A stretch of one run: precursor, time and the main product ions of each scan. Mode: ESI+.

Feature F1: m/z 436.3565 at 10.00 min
98.9830 (10000); 230.9886 (438); 267.1728 (1017)

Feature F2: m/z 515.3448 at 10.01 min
102.0862 (5249); 207.9241 (5749); 211.0600 (5249)
259.1347 (10000); 299.1562 (6247); 332.1010 (6751)
345.0542 (6499); 365.4048 (5498); 368.9988 (5998)
376.9721 (6247); 454.9712 (7248); 513.0081 (6996)
513.3257 (8747); 513.3675 (6499)

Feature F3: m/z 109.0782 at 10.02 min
108.0810 (1599); 109.0748 (10000)

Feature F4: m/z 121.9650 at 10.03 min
121.0753 (325); 121.9649 (10000); 122.0686 (728)
122.0941 (1201)

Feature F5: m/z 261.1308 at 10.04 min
171.0834 (561); 178.0989 (634); 190.0101 (1073)
190.0974 (659); 198.1186 (512); 217.1431 (488)
261.1307 (10000)

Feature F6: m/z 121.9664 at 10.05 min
121.0801 (646); 121.1042 (361); 121.9639 (10000)
122.0591 (286); 122.0947 (2827)

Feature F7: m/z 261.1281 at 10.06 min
90.9745 (423); 149.0655 (624); 202.1562 (362)
216.0968 (543); 230.0859 (322); 261.1310 (10000)

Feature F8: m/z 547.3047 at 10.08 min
85.0979 (716); 222.9747 (864); 254.0503 (1284)
345.0408 (692); 415.0061 (815); 479.1944 (864)
479.3231 (10000); 479.9755 (839); 480.3086 (963)
501.6750 (716); 512.0567 (741); 545.3547 (1383)
545.4056 (1037); 545.5776 (716)

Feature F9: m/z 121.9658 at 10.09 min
80.9388 (328); 121.9647 (10000)

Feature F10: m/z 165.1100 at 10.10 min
83.0563 (1422); 84.0425 (1025); 85.0401 (586)
121.0748 (607); 124.0866 (10000); 125.0870 (1088)
148.0811 (439)

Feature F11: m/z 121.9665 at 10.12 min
121.0703 (303); 121.9653 (10000); 122.0653 (334)
122.0985 (1107)

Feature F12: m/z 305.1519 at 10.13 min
80.0500 (1368); 94.1029 (566); 170.0256 (730)
190.0197 (420); 191.0271 (456); 258.0065 (1150)
273.1301 (529); 299.1584 (347); 301.2409 (638)
303.1371 (1113); 303.2690 (402); 303.3048 (383)
305.1560 (10000)

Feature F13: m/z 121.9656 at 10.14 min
98.9490 (536); 121.9640 (10000)

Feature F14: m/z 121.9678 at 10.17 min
82.0625 (460); 121.9644 (10000)

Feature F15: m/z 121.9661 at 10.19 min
79.0529 (726); 107.0721 (565); 121.9638 (10000)

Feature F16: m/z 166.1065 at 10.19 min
103.0914 (420); 123.0908 (876); 124.0866 (10000)
125.0738 (1021); 125.0887 (1549)

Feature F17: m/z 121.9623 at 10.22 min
83.0588 (700); 94.0655 (587); 98.9506 (609)
121.9647 (10000)

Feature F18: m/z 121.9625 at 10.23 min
105.0662 (855); 121.9658 (10000)

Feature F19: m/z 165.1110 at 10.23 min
83.0622 (1824); 86.0499 (1094); 124.0859 (9058)
126.0782 (669); 148.0777 (1489); 149.0867 (547)
165.1129 (10000)

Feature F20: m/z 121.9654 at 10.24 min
120.9769 (501); 121.0711 (740); 121.9655 (10000)
122.0722 (453); 122.0948 (1527)

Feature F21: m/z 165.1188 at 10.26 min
83.0602 (710); 84.0410 (632); 121.0734 (474)
123.0900 (947); 124.0879 (10000); 125.0759 (658)
135.1047 (474); 148.0939 (737); 149.0823 (1105)
149.1339 (842)

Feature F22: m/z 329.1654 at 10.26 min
90.9764 (8147); 101.0771 (5744); 134.0127 (4629)
158.9637 (10000); 159.9623 (2962); 162.9989 (3703)
205.1103 (4444); 207.1252 (9259); 208.1629 (5924)
216.1744 (4629); 283.1591 (4259); 327.1744 (3518)
327.2182 (3888); 327.2485 (3518)

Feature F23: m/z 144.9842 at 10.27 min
121.9654 (10000); 123.9640 (452); 131.9612 (2898)
144.9817 (3853)

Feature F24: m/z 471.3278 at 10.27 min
117.0903 (558); 155.9763 (591); 190.0237 (558)
218.9226 (507); 224.9743 (439); 227.2074 (473)
331.0125 (456); 339.1805 (473); 385.2923 (659)
452.3787 (473); 468.4238 (558); 469.3864 (709)
469.4180 (574); 471.3284 (10000)

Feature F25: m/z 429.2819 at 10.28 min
87.9838 (837); 90.9749 (2225); 156.0151 (654)
158.9576 (681); 169.0351 (654); 226.9480 (3665)
294.9283 (890); 362.0762 (1152); 366.9804 (890)
381.0811 (812); 382.2999 (707); 427.2146 (1178)
427.3006 (10000); 429.2814 (5967)

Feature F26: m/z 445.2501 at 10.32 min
80.9440 (1180); 90.9743 (1517); 107.9677 (1236)
177.0581 (1630); 214.0970 (1405); 239.0361 (1405)
277.0764 (1236); 297.1086 (1236); 341.2007 (1967)
377.2420 (2305); 399.2338 (3709); 442.3923 (1742)
443.2110 (1236); 443.3033 (10000)

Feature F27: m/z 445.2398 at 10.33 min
175.0161 (782); 184.0823 (1361); 229.0399 (1021)
233.0211 (748); 243.1225 (952); 313.8229 (1055)
337.1053 (850); 341.1917 (884); 375.1923 (816)
400.2468 (919); 442.9977 (748); 443.3052 (4387)
443.3335 (3708); 445.2393 (10000)

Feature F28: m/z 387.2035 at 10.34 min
148.0031 (540); 174.9364 (473); 184.8831 (833)
220.0709 (789); 240.9964 (969); 286.1174 (608)
321.1490 (563); 341.1944 (2500); 344.1451 (563)
345.2323 (563); 371.2375 (721); 385.2513 (2230)
385.2906 (3401); 387.1989 (10000)

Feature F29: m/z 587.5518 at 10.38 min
87.9784 (997); 101.0693 (997); 115.1231 (1063)
171.0068 (831); 182.0857 (1130); 256.1194 (864)
271.1465 (1130); 300.9492 (1030); 348.9437 (864)
384.9669 (897); 388.2453 (764); 422.9574 (1794)
584.4897 (1196); 587.5444 (10000)

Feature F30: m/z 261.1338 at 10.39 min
80.9457 (540); 90.9739 (1054); 175.0626 (565)
204.0245 (617); 222.0153 (463); 241.2379 (514)
243.0986 (540); 261.1306 (10000)

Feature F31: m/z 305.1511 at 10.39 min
80.9490 (4667); 104.0085 (5333); 168.0364 (5110)
169.1142 (5553); 170.0286 (8221); 171.9957 (5333)
172.0796 (7332); 190.0189 (10000); 212.2297 (5110)
213.2506 (6219); 220.1122 (7108); 243.1131 (7108)
292.1422 (6219); 303.1438 (7332)

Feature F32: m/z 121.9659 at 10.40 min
107.0555 (353); 107.0686 (339); 121.9648 (10000)

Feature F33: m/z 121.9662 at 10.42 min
81.0434 (231); 121.9653 (10000)

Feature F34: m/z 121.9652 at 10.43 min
98.9520 (206); 103.9530 (325); 121.9653 (10000)

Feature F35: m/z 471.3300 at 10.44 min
80.9456 (468); 123.1212 (1240); 140.0683 (488)
153.1461 (671); 170.0310 (549); 186.0119 (447)
220.9512 (468); 258.9980 (671); 262.2067 (833)
400.9984 (427); 402.0045 (630); 423.9519 (488)
468.4237 (1605); 471.3298 (10000)

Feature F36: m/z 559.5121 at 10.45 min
90.9774 (760); 101.0698 (519); 124.0911 (1187)
134.0883 (519); 140.0688 (668); 158.9672 (557)
168.0424 (557); 206.1373 (630); 469.8499 (519)
490.9642 (723); 514.4139 (538); 515.3160 (538)
557.4402 (1410); 559.5151 (10000)

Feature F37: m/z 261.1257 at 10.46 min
90.9744 (10000); 125.0272 (4490)

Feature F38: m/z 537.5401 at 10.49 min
102.0566 (780); 218.9261 (656); 233.0263 (638)
281.2946 (833); 282.1855 (567); 282.2783 (10000)
283.2802 (1011); 299.3062 (3723); 300.3033 (798)
325.9884 (727); 408.9309 (815); 477.2572 (620)
479.3257 (727); 537.5349 (6206)

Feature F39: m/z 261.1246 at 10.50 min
110.1019 (10000); 125.9308 (5429); 180.8670 (5429)
221.1645 (5142)

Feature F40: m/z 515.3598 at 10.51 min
80.9440 (5201); 101.0711 (6599); 181.0963 (5201)
191.0141 (10000); 233.0244 (6201); 246.1812 (9401)
273.1278 (7000); 319.3112 (6201); 333.3317 (5799)
337.0127 (7201); 398.9362 (5201); 432.9763 (6599)
445.0012 (5799); 513.3445 (8599)

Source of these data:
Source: Homo sapiens
MS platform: maXis
Preparation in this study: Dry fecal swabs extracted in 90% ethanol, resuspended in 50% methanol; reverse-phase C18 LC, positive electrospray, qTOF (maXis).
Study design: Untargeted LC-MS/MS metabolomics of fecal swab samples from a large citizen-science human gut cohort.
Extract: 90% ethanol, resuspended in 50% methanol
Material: feces
Clinical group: unhealthy (not otherwise specified)
Study: AmericanGut3K dataset
